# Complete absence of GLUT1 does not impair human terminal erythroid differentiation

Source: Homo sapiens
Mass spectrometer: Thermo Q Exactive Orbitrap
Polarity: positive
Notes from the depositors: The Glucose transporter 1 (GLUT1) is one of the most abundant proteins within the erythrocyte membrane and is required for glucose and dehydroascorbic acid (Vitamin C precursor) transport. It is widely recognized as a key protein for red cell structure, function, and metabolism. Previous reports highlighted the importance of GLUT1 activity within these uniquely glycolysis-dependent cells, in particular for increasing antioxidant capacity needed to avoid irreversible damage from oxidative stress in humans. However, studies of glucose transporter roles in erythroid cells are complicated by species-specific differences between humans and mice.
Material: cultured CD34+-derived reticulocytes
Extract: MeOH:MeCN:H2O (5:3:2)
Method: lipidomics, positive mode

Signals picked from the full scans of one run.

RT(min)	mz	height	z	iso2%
0.11	334.1861	8.4e3	-	-
0.13	210.1128	1.1e4	-	-
0.13	279.1482	8.8e3	-	-
0.14	182.1904	1.0e4	-	-
0.36	366.0405	1.4e5	-	-
0.36	239.0931	1.2e5	-	-
0.36	400.9410	1.0e5	-	-
0.38	206.1518	1.5e5	-	-
0.38	329.0068	1.4e5	-	-
0.38	439.1878	1.1e5	-	-
0.38	283.0188	1.0e5	-	-
0.38	399.1774	9.7e4	-	-
0.38	298.1873	9.3e4	-	-
0.38	299.1573	8.9e4	-	-
0.38	360.0325	8.6e4	-	-
0.38	208.9820	6.3e4	-	-
0.40	322.0771	1.4e5	-	-
0.40	457.1983	1.4e5	1	-
0.40	415.1515	1.2e5	-	-
0.40	168.9896	1.1e5	-	-
0.40	229.0472	8.7e4	-	-
0.40	272.0175	7.1e4	-	-
0.40	170.0942	5.5e4	-	-
0.40	130.0863	5.5e4	-	-
0.40	148.0604	5.4e4	-	-
0.40	297.9259	4.9e4	-	-
0.42	261.1093	1.2e5	-	-
0.42	317.1720	1.1e5	-	-
0.42	505.1986	1.1e5	1	-
0.42	252.1629	1.0e5	-	-
0.42	266.1517	6.9e4	-	-
0.42	333.1462	6.8e4	-	-
0.44	322.9927	1.4e5	-	-
0.44	289.1408	1.0e5	-	-
0.44	413.2661	5.9e4	-	-
0.44	140.9947	5.1e4	-	-
0.44	235.1332	4.1e4	-	-
0.44	508.9899	3.8e4	-	-
0.44	487.1878	3.7e4	-	-
0.44	563.9220	3.5e4	-	-
